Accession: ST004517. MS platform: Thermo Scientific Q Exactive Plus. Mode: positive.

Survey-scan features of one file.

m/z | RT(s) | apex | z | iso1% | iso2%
537.9399 | 656 | 1.0e6 | - | - | -
527.7241 | 656 | 9.9e5 | - | - | -
524.3187 | 656 | 9.8e5 | - | - | -
672.1732 | 656 | 9.7e5 | - | - | -
686.8870 | 656 | 9.7e5 | 2 | 67 | -
524.1181 | 656 | 8.6e5 | 1 | 35 | -
527.5230 | 656 | 8.2e5 | - | - | -
527.9246 | 656 | 7.8e5 | - | - | -
537.7391 | 656 | 7.4e5 | - | - | -
524.5194 | 656 | 7.3e5 | - | - | -
679.0860 | 656 | 7.3e5 | 3 | 98 | -
530.9290 | 656 | 7.0e5 | - | - | -
671.9221 | 656 | 7.0e5 | 2 | 88 | -
534.7353 | 656 | 7.0e5 | 1 | 54 | -
534.5347 | 656 | 6.9e5 | - | - | -
531.1294 | 656 | 6.8e5 | - | - | -
531.3300 | 656 | 6.7e5 | - | - | -
653.4026 | 656 | 6.7e5 | 2 | 101 | -
658.3636 | 656 | 6.4e5 | 2 | 74 | -
538.1409 | 656 | 6.3e5 | - | - | -
667.9167 | 656 | 5.6e5 | - | - | -
534.3337 | 656 | 5.3e5 | - | - | -
654.3936 | 656 | 5.2e5 | 3 | 90 | -
678.3720 | 656 | 5.0e5 | 2 | 75 | -
635.1366 | 656 | 4.9e5 | - | - | -
482.9624 | 656 | 4.9e5 | 3 | 67 | -
667.6654 | 656 | 4.6e5 | 2 | 71 | -
354.2485 | 656 | 1.7e6 | 1 | 16 | -
473.2166 | 656 | 1.5e6 | 1 | 27 | -
629.3611 | 656 | 1.2e6 | 2 | 57 | -
526.5307 | 656 | 9.0e5 | - | - | -
526.7316 | 656 | 7.2e5 | - | - | -
526.3305 | 656 | 7.0e5 | - | - | -
337.2219 | 656 | 6.7e5 | 1 | 17 | -
550.1502 | 657 | 2.9e6 | - | - | -
550.3509 | 657 | 1.9e6 | - | - | -
549.9496 | 657 | 1.9e6 | - | - | -
347.2427 | 657 | 1.5e6 | 1 | 19 | -
550.5515 | 657 | 1.2e6 | - | - | -
533.1238 | 657 | 1.1e6 | - | - | -
546.7451 | 657 | 1.1e6 | - | - | -
536.5292 | 657 | 1.0e6 | - | - | -
536.7297 | 657 | 8.6e5 | - | - | -
683.1798 | 657 | 8.6e5 | - | - | -
546.5442 | 657 | 8.0e5 | - | - | -
546.9457 | 657 | 7.8e5 | - | - | -
539.7339 | 657 | 7.6e5 | - | - | -
539.9344 | 657 | 7.5e5 | - | - | -
533.3247 | 657 | 7.5e5 | - | - | -
311.2215 | 657 | 7.3e5 | - | - | -
543.3399 | 657 | 6.9e5 | - | - | -
543.5401 | 657 | 6.5e5 | - | - | -
532.9232 | 657 | 6.5e5 | - | - | -
535.1352 | 657 | 6.4e5 | - | - | -
294.1546 | 657 | 6.2e5 | - | - | -
540.1350 | 657 | 5.8e5 | - | - | -
550.7521 | 657 | 5.6e5 | - | - | -
533.5252 | 657 | 5.4e5 | - | - | -
543.1391 | 657 | 5.0e5 | - | - | -
536.9304 | 657 | 5.0e5 | - | - | -
364.2691 | 657 | 4.9e5 | - | - | -
682.9287 | 657 | 4.8e5 | 2 | 117 | -
620.8478 | 657 | 4.8e5 | 2 | 67 | -
547.1468 | 657 | 4.7e5 | - | - | -
666.1527 | 657 | 4.7e5 | - | - | -
516.3160 | 657 | 4.6e5 | - | - | -
525.0803 | 658 | 1.6e6 | - | - | -
524.8294 | 658 | 1.6e6 | 2 | 58 | -
535.3362 | 658 | 1.1e6 | - | - | -
535.5367 | 658 | 8.3e5 | - | - | -
664.6612 | 658 | 6.7e5 | - | - | -
693.7612 | 658 | 5.8e5 | 3 | 103 | -
669.0702 | 658 | 5.2e5 | 3 | 99 | -
377.2797 | 658 | 5.1e5 | - | - | -
664.9127 | 658 | 5.0e5 | - | - | -
520.8237 | 658 | 4.7e5 | - | - | -
717.4129 | 659 | 2.6e6 | 2 | 66 | -
558.9557 | 659 | 2.4e6 | - | - | -
559.1563 | 659 | 1.9e6 | - | - | -
558.7551 | 659 | 1.8e6 | - | - | -
559.3571 | 659 | 1.2e6 | - | - | -
545.3340 | 659 | 1.1e6 | - | - | -
555.5507 | 659 | 1.0e6 | - | - | -
552.1447 | 659 | 9.2e5 | - | - | -
548.7395 | 659 | 8.8e5 | - | - | -
555.3500 | 659 | 8.6e5 | - | - | -
555.7515 | 659 | 8.4e5 | - | - | -
680.3767 | 659 | 8.3e5 | 2 | 59 | -
545.1331 | 659 | 7.8e5 | - | - | -
708.8998 | 659 | 7.7e5 | 2 | 63 | -
548.9400 | 659 | 7.6e5 | - | - | -
542.1297 | 659 | 7.6e5 | - | - | -
548.5389 | 659 | 7.0e5 | - | - | -
552.3457 | 659 | 6.1e5 | - | - | -
440.2608 | 659 | 5.8e5 | 3 | 73 | -
541.7282 | 659 | 5.7e5 | - | - | -
484.2866 | 659 | 5.4e5 | 3 | 80 | -
555.9521 | 659 | 5.2e5 | - | - | -
551.9439 | 659 | 5.2e5 | - | - | -
545.7356 | 659 | 5.1e5 | - | - | -
535.8361 | 660 | 1.8e6 | 2 | 47 | -
536.0868 | 660 | 1.7e6 | - | - | -
544.1410 | 660 | 1.4e6 | - | - | -
545.5347 | 660 | 9.1e5 | - | - | -
544.3423 | 660 | 8.9e5 | - | - | -
541.9288 | 660 | 8.8e5 | - | - | -
543.9405 | 660 | 7.9e5 | - | - | -
694.1860 | 660 | 6.7e5 | - | - | -
675.6680 | 660 | 5.4e5 | 2 | 49 | -
292.1576 | 660 | 1.6e6 | 1 | 13 | -
550.5332 | 660 | 6.5e5 | - | - | -
651.8745 | 660 | 6.1e5 | 2 | 46 | -
531.8305 | 660 | 5.8e5 | - | - | -
517.3177 | 660 | 5.3e5 | 2 | 60 | -
531.5796 | 660 | 4.9e5 | 2 | 61 | -
564.7573 | 660 | 4.7e5 | - | - | -
567.7611 | 661 | 2.4e6 | - | - | -
567.5604 | 661 | 1.9e6 | - | - | -
567.9616 | 661 | 1.8e6 | - | - | -
498.9624 | 661 | 1.6e6 | 3 | 78 | -
552.9462 | 661 | 1.1e6 | - | - | -
564.3559 | 661 | 1.1e6 | - | - | -
568.1624 | 661 | 1.1e6 | - | - | -
554.1398 | 661 | 9.4e5 | - | - | -
550.7341 | 661 | 8.8e5 | - | - | -
554.3401 | 661 | 8.4e5 | - | - | -
557.5452 | 661 | 8.1e5 | 1 | 34 | 91
560.9506 | 661 | 8.1e5 | - | - | -
561.1509 | 661 | 7.9e5 | - | - | -
550.9350 | 661 | 7.6e5 | - | - | -
564.5565 | 661 | 7.3e5 | - | - | -
553.9389 | 661 | 7.3e5 | - | - | -
564.1549 | 661 | 6.5e5 | - | - | -
557.7459 | 661 | 6.1e5 | - | - | -
560.7498 | 661 | 6.0e5 | - | - | -
568.3627 | 661 | 5.8e5 | - | - | -
705.1927 | 661 | 5.3e5 | - | - | -
554.5414 | 661 | 5.3e5 | - | - | -
557.3449 | 661 | 5.2e5 | - | - | -
551.1361 | 661 | 5.0e5 | - | - | -
547.0934 | 662 | 2.0e6 | - | - | -
546.8425 | 662 | 1.9e6 | 2 | 66 | -
739.4263 | 662 | 1.8e6 | 2 | 73 | -
573.3618 | 662 | 9.9e5 | - | - | -
202.2164 | 662 | 9.4e5 | - | - | -
553.1473 | 662 | 8.8e5 | - | - | -
552.7456 | 662 | 8.6e5 | - | - | -
569.7556 | 662 | 8.5e5 | - | - | -
563.1457 | 662 | 8.3e5 | - | - | -
566.3507 | 662 | 8.2e5 | - | - | -
569.5550 | 662 | 6.7e5 | - | - | -
572.9601 | 662 | 6.5e5 | - | - | -
702.3897 | 662 | 6.3e5 | 2 | 81 | -
569.9563 | 662 | 6.1e5 | - | - | -
542.8368 | 662 | 5.7e5 | - | - | -
730.9127 | 662 | 5.6e5 | 2 | 64 | -
512.3123 | 662 | 5.1e5 | 3 | 64 | -
547.5948 | 662 | 5.0e5 | 3 | 57 | -
534.3243 | 662 | 5.0e5 | - | - | -
542.5864 | 662 | 4.9e5 | 2 | 61 | -
538.5802 | 662 | 4.9e5 | - | - | -
538.3307 | 662 | 4.8e5 | 2 | 64 | -
534.0731 | 662 | 4.7e5 | - | - | -
303.0863 | 663 | 3.9e6 | 1 | 17 | -
576.5662 | 663 | 2.3e6 | - | - | -
576.3656 | 663 | 1.8e6 | - | - | -
576.7668 | 663 | 1.8e6 | - | - | -
576.9675 | 663 | 1.1e6 | - | - | -
561.7519 | 663 | 1.1e6 | - | - | -
422.3109 | 663 | 9.9e5 | 1 | 22 | -
573.1612 | 663 | 9.7e5 | - | - | -
562.9451 | 663 | 9.7e5 | 1 | 19 | -
454.9362 | 663 | 9.3e5 | 3 | 61 | -
561.5512 | 663 | 8.3e5 | - | - | -
562.7442 | 663 | 8.1e5 | 1 | 59 | -
566.5510 | 663 | 7.3e5 | - | - | -
559.3387 | 663 | 6.5e5 | - | - | -
528.3252 | 663 | 6.1e5 | 2 | 63 | -
559.7404 | 663 | 6.1e5 | - | - | -
295.2268 | 663 | 5.7e5 | 1 | 20 | -
577.1682 | 663 | 5.0e5 | - | - | -
528.5751 | 663 | 4.9e5 | - | - | -
566.1500 | 663 | 4.9e5 | - | - | -
562.1540 | 663 | 4.8e5 | - | - | -
566.7516 | 663 | 4.7e5 | - | - | -
316.1573 | 664 | 2.7e6 | 1 | 13 | -
561.9527 | 664 | 9.0e5 | - | - | -
427.2666 | 664 | 8.3e5 | 1 | 23 | -
578.5611 | 664 | 7.5e5 | - | - | -
578.7614 | 664 | 6.6e5 | - | - | -
571.5489 | 664 | 6.2e5 | - | - | -
578.3598 | 664 | 5.5e5 | - | - | -
585.9735 | 664 | 5.3e5 | - | - | -
281.1172 | 664 | 5.0e5 | - | - | -
513.6376 | 664 | 2.6e6 | 3 | 70 | -
585.3716 | 664 | 2.2e6 | - | - | -
557.8494 | 664 | 1.7e6 | 2 | 86 | -
585.1706 | 664 | 1.7e6 | - | - | -
558.1002 | 664 | 1.7e6 | - | - | -
585.5720 | 664 | 1.7e6 | - | - | -
389.2683 | 664 | 1.2e6 | - | - | -
761.4393 | 664 | 1.1e6 | 2 | 76 | -
585.7730 | 664 | 1.1e6 | - | - | -
442.3161 | 664 | 1.1e6 | - | - | -
568.3444 | 664 | 1.1e6 | - | - | -
570.5572 | 664 | 1.0e6 | - | - | -
581.9662 | 664 | 1.0e6 | - | - | -
575.1556 | 664 | 9.0e5 | 1 | 43 | 62
571.7502 | 664 | 8.9e5 | 1 | 32 | 26
570.3566 | 664 | 8.5e5 | - | - | -
507.9621 | 664 | 8.2e5 | 3 | 76 | -
502.2863 | 664 | 7.9e5 | 3 | 88 | -
570.7579 | 664 | 7.7e5 | - | - | -
582.1670 | 664 | 7.6e5 | - | - | -
568.5457 | 664 | 7.0e5 | - | - | -
575.3563 | 664 | 6.9e5 | - | - | -
571.9508 | 664 | 6.9e5 | - | - | -
581.7654 | 664 | 6.9e5 | - | - | -
496.6109 | 664 | 6.6e5 | 3 | 85 | -
568.1434 | 664 | 6.0e5 | 1 | 54 | -
553.8435 | 664 | 5.9e5 | - | - | -
582.3678 | 664 | 5.6e5 | - | - | -
568.7468 | 664 | 5.5e5 | - | - | -
574.9548 | 664 | 5.1e5 | - | - | -
558.6014 | 664 | 4.9e5 | - | - | -
553.5925 | 664 | 4.9e5 | 2 | 73 | -
553.5307 | 664 | 4.8e5 | - | - | -
570.9588 | 664 | 4.8e5 | - | - | -
545.0797 | 664 | 4.7e5 | - | - | -
594.1766 | 665 | 2.2e6 | - | - | -
594.3772 | 665 | 1.8e6 | - | - | -
593.9758 | 665 | 1.7e6 | - | - | -
594.5780 | 665 | 1.0e6 | - | - | -
590.7717 | 665 | 8.2e5 | - | - | -
590.9721 | 665 | 7.5e5 | - | - | -
580.5553 | 665 | 7.0e5 | - | - | -
587.3662 | 665 | 6.6e5 | - | - | -
583.9610 | 665 | 6.1e5 | - | - | -
580.7562 | 665 | 5.9e5 | - | - | -
587.5668 | 665 | 5.7e5 | - | - | -
539.3294 | 665 | 5.5e5 | 2 | 72 | -
594.7789 | 665 | 5.4e5 | - | - | -
724.4029 | 665 | 5.2e5 | 2 | 73 | -
583.7601 | 665 | 5.1e5 | - | - | -
539.5816 | 665 | 5.0e5 | - | - | -
576.9486 | 665 | 4.9e5 | - | - | -
577.3508 | 665 | 4.8e5 | - | - | -
569.1069 | 666 | 2.0e6 | - | - | -
568.8559 | 666 | 1.8e6 | 2 | 62 | -
579.3625 | 666 | 1.4e6 | 2 | 97 | -
469.6117 | 666 | 1.3e6 | 3 | 75 | -
579.1617 | 666 | 1.0e6 | - | - | -
579.5632 | 666 | 1.0e6 | - | - | -
579.7639 | 666 | 7.7e5 | - | - | -
244.1908 | 666 | 6.2e5 | - | - | -
564.8503 | 666 | 6.2e5 | - | - | -
569.6083 | 666 | 5.9e5 | - | - | -
305.1859 | 666 | 5.8e5 | - | - | -
590.5707 | 666 | 5.7e5 | - | - | -
226.1802 | 666 | 5.6e5 | - | - | -
560.3422 | 666 | 5.4e5 | 2 | 48 | -
560.5935 | 666 | 5.4e5 | - | - | -
556.3391 | 666 | 5.2e5 | - | - | -
556.0865 | 666 | 5.0e5 | - | - | -
564.5992 | 666 | 4.8e5 | 2 | 72 | -
528.3129 | 667 | 2.4e6 | 3 | 78 | -
602.9820 | 667 | 1.9e6 | - | - | -
603.1826 | 667 | 1.6e6 | - | - | -
602.7812 | 667 | 1.4e6 | - | - | -
603.3834 | 667 | 1.0e6 | - | - | -
516.9613 | 667 | 8.1e5 | 3 | 60 | -
522.6374 | 667 | 8.0e5 | 3 | 81 | -
599.5770 | 667 | 7.4e5 | - | - | -
599.7775 | 667 | 7.4e5 | - | - | -
589.3603 | 667 | 7.0e5 | - | - | -
587.9671 | 667 | 6.8e5 | - | - | -
596.1716 | 667 | 6.7e5 | - | - | -
589.5615 | 667 | 6.5e5 | - | - | -
550.3375 | 667 | 6.3e5 | 2 | 61 | -
592.7663 | 667 | 6.2e5 | 1 | 49 | 98
585.9552 | 667 | 6.1e5 | - | - | -
511.6210 | 667 | 5.9e5 | - | - | -
550.5882 | 667 | 5.8e5 | - | - | -
592.9669 | 667 | 5.6e5 | - | - | -
599.3761 | 667 | 5.5e5 | - | - | -
589.1599 | 667 | 5.4e5 | - | - | -
595.9703 | 667 | 4.8e5 | - | - | -
580.1133 | 668 | 1.6e6 | - | - | -
588.1675 | 668 | 1.1e6 | - | - | -
588.3685 | 668 | 7.7e5 | - | - | -
783.4523 | 668 | 6.9e5 | 2 | 83 | -
598.3664 | 668 | 5.6e5 | - | - | -
746.4158 | 668 | 5.5e5 | 2 | 57 | -
571.3480 | 668 | 5.4e5 | - | - | -
608.5827 | 668 | 5.1e5 | - | - | -
597.9641 | 668 | 4.9e5 | - | - | -
611.7873 | 668 | 1.8e6 | - | - | -
290.2690 | 668 | 1.8e6 | - | - | -
611.9879 | 668 | 1.5e6 | - | - | -
484.2870 | 668 | 1.3e6 | 3 | 77 | -
611.5866 | 668 | 1.3e6 | - | - | -
596.9727 | 668 | 9.9e5 | - | - | -
612.1891 | 668 | 8.8e5 | - | - | -
597.1738 | 668 | 8.2e5 | - | - | -
608.3822 | 668 | 8.1e5 | - | - | -
598.1658 | 668 | 7.2e5 | 1 | 36 | -
489.2671 | 668 | 7.0e5 | 2 | 54 | -
561.5951 | 668 | 6.9e5 | - | - | -
561.3444 | 668 | 6.8e5 | 2 | 65 | -
596.7723 | 668 | 6.7e5 | - | - | -
601.5709 | 668 | 6.0e5 | 1 | 55 | 91
604.9764 | 668 | 5.6e5 | - | - | -
478.6115 | 668 | 5.5e5 | 3 | 65 | -
601.7718 | 668 | 5.2e5 | - | - | -
597.3746 | 668 | 4.9e5 | - | - | -
567.3436 | 668 | 4.7e5 | - | - | -
472.9360 | 668 | 4.7e5 | 3 | 87 | -
542.9883 | 669 | 2.7e6 | 3 | 82 | -
620.5925 | 669 | 1.7e6 | - | - | -
620.7929 | 669 | 1.4e6 | - | - | -
590.8688 | 669 | 1.4e6 | 2 | 85 | -
591.1197 | 669 | 1.4e6 | - | - | -
620.3917 | 669 | 1.3e6 | - | - | -
531.6368 | 669 | 9.5e5 | 3 | 64 | -
537.3126 | 669 | 9.1e5 | 3 | 85 | -
605.5770 | 669 | 8.8e5 | - | - | -
605.9787 | 669 | 7.4e5 | - | - | -
525.9616 | 669 | 6.1e5 | 3 | 91 | -
582.3575 | 669 | 5.5e5 | 2 | 60 | -
607.1721 | 669 | 5.4e5 | - | - | -
606.9707 | 669 | 5.3e5 | - | - | -
617.1878 | 669 | 5.3e5 | - | - | -
586.8631 | 669 | 5.1e5 | - | - | -
518.2975 | 669 | 4.9e5 | - | - | -
805.4653 | 669 | 4.7e5 | 2 | 96 | -
629.3972 | 670 | 1.1e6 | - | - | -
629.5981 | 670 | 1.0e6 | - | - | -
605.7778 | 670 | 9.9e5 | - | - | -
527.5034 | 670 | 8.1e5 | - | - | -
629.1962 | 670 | 6.7e5 | - | - | -
625.9918 | 670 | 5.7e5 | - | - | -
572.3518 | 670 | 5.5e5 | 2 | 57 | -
622.5866 | 670 | 5.0e5 | - | - | -
615.9768 | 670 | 4.8e5 | - | - | -
498.9621 | 671 | 1.3e6 | 3 | 81 | -
602.1259 | 671 | 1.2e6 | - | - | -
601.8751 | 671 | 1.1e6 | 2 | 94 | -
614.5830 | 671 | 1.0e6 | - | - | -
546.3116 | 671 | 8.1e5 | 3 | 111 | -
629.7991 | 671 | 6.9e5 | - | - | -
614.3826 | 671 | 6.6e5 | - | - | -
493.2869 | 671 | 6.0e5 | 3 | 60 | -
487.6113 | 671 | 5.3e5 | 3 | 80 | -
612.3700 | 671 | 5.0e5 | - | - | -
589.1056 | 671 | 4.9e5 | - | - | -
615.7761 | 671 | 4.7e5 | - | - | -
572.6014 | 671 | 4.6e5 | - | - | -
557.6637 | 672 | 2.6e6 | 3 | 79 | -
262.2376 | 672 | 1.2e6 | - | - | -
638.2024 | 672 | 1.1e6 | - | - | -
638.4033 | 672 | 9.9e5 | - | - | -
551.9878 | 672 | 9.9e5 | 3 | 71 | -
534.8413 | 672 | 9.4e5 | - | - | -
638.0014 | 672 | 8.6e5 | - | - | -
583.6076 | 672 | 7.6e5 | - | - | -
614.7839 | 672 | 7.3e5 | - | - | -
623.5888 | 672 | 6.9e5 | - | - | -
540.6368 | 672 | 6.8e5 | 3 | 99 | -
623.1874 | 672 | 6.6e5 | - | - | -
583.3556 | 672 | 6.2e5 | 2 | 87 | -
534.6734 | 672 | 5.9e5 | 3 | 121 | -
604.3681 | 672 | 5.7e5 | - | - | -
474.2716 | 672 | 4.7e5 | 3 | 69 | -
506.2776 | 672 | 2.4e6 | 1 | 24 | -
613.1326 | 672 | 1.4e6 | - | - | -
612.8817 | 672 | 1.4e6 | 2 | 77 | -
453.2300 | 672 | 1.0e6 | - | - | -
542.1789 | 672 | 9.8e5 | - | - | -
647.0078 | 672 | 9.4e5 | - | - | -
511.2817 | 672 | 8.3e5 | 2 | 53 | -
542.3463 | 672 | 8.2e5 | - | - | -
647.2081 | 672 | 7.4e5 | - | - | -
623.3882 | 672 | 7.3e5 | - | - | -
646.8068 | 672 | 6.9e5 | - | - | -
507.9621 | 672 | 6.8e5 | 3 | 58 | -
632.1935 | 672 | 6.6e5 | - | - | -
632.3942 | 672 | 6.3e5 | - | - | -
643.6023 | 672 | 5.8e5 | - | - | -
631.9927 | 672 | 5.0e5 | - | - | -
633.3843 | 672 | 4.9e5 | - | - | -
608.8764 | 672 | 4.8e5 | - | - | -
600.3649 | 672 | 4.8e5 | - | - | -
539.5078 | 672 | 4.7e5 | - | - | -
572.3385 | 673 | 2.5e6 | 3 | 92 | -
513.6375 | 673 | 1.6e6 | 3 | 83 | -
624.1390 | 673 | 1.2e6 | - | - | -
549.6840 | 673 | 1.2e6 | - | - | -
623.8882 | 673 | 1.1e6 | 2 | 78 | -
549.5165 | 673 | 1.0e6 | - | - | -
566.6634 | 673 | 8.8e5 | 3 | 87 | -
